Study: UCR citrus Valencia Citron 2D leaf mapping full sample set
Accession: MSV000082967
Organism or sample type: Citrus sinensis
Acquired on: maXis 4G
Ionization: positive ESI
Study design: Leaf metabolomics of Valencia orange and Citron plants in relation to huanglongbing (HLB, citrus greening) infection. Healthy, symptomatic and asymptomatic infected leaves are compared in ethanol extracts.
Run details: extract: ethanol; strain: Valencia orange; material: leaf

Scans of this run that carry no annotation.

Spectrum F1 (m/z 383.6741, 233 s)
over 70%	383.6719
10 to 30%	202.0866	327.1434	374.6731
up to 10%	130.0614	221.1040	225.0924	301.0968	319.3637	360.6716

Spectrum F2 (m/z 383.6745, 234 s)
over 70%	383.6756
10 to 30%	374.6658
up to 10%	130.0612	143.0423	209.0639	210.0608	246.1285	259.1292	328.1214	369.6778

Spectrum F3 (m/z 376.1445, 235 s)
over 70%	376.1457
10 to 30%	130.0703	184.8915	224.0652	234.0287	273.0165	283.1271	332.1698	336.1282
up to 10%	149.0583

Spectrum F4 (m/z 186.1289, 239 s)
over 70%	163.1122
10 to 30%	81.0684	145.1045	186.1289
up to 10%	83.0795	93.0160	162.0106	164.1165	181.1241	181.9467

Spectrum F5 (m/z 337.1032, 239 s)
over 70%	337.1045
10 to 30%	183.0377	232.0712	249.0036	266.0857	309.9670	323.1423
up to 10%	115.0095	177.0551	265.0430

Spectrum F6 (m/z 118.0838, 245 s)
over 70%	118.0837
10 to 30%	77.9985	94.0092	105.5190

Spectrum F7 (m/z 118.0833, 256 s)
over 70%	118.0850
10 to 30%	117.9332
up to 10%	118.1140

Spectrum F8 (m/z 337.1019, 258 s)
over 70%	337.1028
10 to 30%	218.1126	279.9263	302.1101	316.0544	334.9590
up to 10%	140.0569	233.0445	244.0947	292.0043

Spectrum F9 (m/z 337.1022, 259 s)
over 70%	337.0997
10 to 30%	123.1117	149.0547	189.0855	201.0093	281.9817	282.0583	299.9467	319.0223	323.9814

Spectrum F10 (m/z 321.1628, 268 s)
over 70%	321.1638
10 to 30%	180.0150
up to 10%	97.9823	187.0071	210.8948	219.0392	236.9603	268.8632	268.9097	295.0965

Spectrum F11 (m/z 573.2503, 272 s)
over 70%	161.0578	207.0201	330.9991	345.1712	429.8642
30 to 70%	251.9151	343.7509	365.4373	524.9944	566.9595

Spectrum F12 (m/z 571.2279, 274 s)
over 70%	571.2258
30 to 70%	159.1145
10 to 30%	117.0667	323.1707
up to 10%	147.0513	160.1150	177.1237	201.1284	370.9790	527.2305

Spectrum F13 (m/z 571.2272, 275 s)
over 70%	571.2271
30 to 70%	117.0684	159.1140	323.1730
10 to 30%	115.0508	147.0539	177.1265	183.1185	188.1168	324.1769

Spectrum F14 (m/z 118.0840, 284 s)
over 70%	118.0838
10 to 30%	114.9886

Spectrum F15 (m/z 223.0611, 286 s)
over 70%	207.0293	223.0625
30 to 70%	209.0071
10 to 30%	153.0890	189.0180	191.0015	195.1006	205.1300	207.0592	211.0055

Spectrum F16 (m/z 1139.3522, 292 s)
over 70%	395.1071
10 to 30%	396.1112	767.2291
up to 10%	365.0609	380.0826	397.1091	768.2402

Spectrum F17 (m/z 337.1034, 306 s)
over 70%	337.1055
10 to 30%	177.1318	207.2171	267.9738	296.0023	306.8951	309.6819	315.0973	321.0696
up to 10%	248.9812

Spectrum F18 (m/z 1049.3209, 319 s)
over 70%	365.0980
10 to 30%	366.1021	707.2049
up to 10%	335.0322	361.8047	365.0165	382.1096	459.9766	708.2131	814.3768

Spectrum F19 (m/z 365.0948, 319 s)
over 70%	365.0966
10 to 30%	121.1002	189.9491	285.1236	310.9087	326.1112	349.2182
up to 10%	173.1244	266.9650	311.0627

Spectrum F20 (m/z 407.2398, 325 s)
over 70%	407.2376
10 to 30%	154.0638	405.1118
up to 10%	163.0284	262.0999	266.2162	335.9041	375.0651	405.2107	405.2395

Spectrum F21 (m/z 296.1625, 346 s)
over 70%	296.1602
30 to 70%	131.0449	135.0770	278.2465
10 to 30%	132.0519	136.0792	161.0026	166.1210	248.2401	279.2493

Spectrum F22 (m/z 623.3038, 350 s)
over 70%	323.1422
10 to 30%	248.9300	324.1401	461.6892	482.1441
up to 10%	135.0786	145.0246	208.9171	221.9314	453.0575

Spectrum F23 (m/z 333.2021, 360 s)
over 70%	333.2017
10 to 30%	323.1500
up to 10%	149.0602	197.1082	261.8923	266.9690	267.9209	279.0768	321.9965	328.9951

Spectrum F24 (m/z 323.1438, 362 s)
over 70%	323.1406
10 to 30%	164.1072
up to 10%	150.0939	259.9454

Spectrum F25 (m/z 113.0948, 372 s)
over 70%	113.0947
10 to 30%	90.9457	95.0854	98.9940

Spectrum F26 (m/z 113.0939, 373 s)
over 70%	113.0941
10 to 30%	95.0811	111.0333
up to 10%	88.9361	89.9601	90.9411	100.9397

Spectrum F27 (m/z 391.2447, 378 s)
over 70%	391.2431
10 to 30%	389.1226
up to 10%	147.0645	168.1426	218.9917	225.0077	256.8718	259.2139	291.9624	353.6720

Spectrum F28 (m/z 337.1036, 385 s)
over 70%	337.1044
10 to 30%	323.1521
up to 10%	165.1024	275.0362	292.0950	311.0607	317.1301	329.0025	334.4144	335.2149

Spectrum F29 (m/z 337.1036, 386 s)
over 70%	337.1014
up to 10%	159.1109	225.0714	243.0856	263.2343	275.1474	290.9286	314.9124	320.1998	335.2185

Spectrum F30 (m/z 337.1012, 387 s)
over 70%	337.1006
10 to 30%	162.0973	194.0829	241.0772	262.0671	287.1321	289.0820	294.9514	295.1005	315.1886
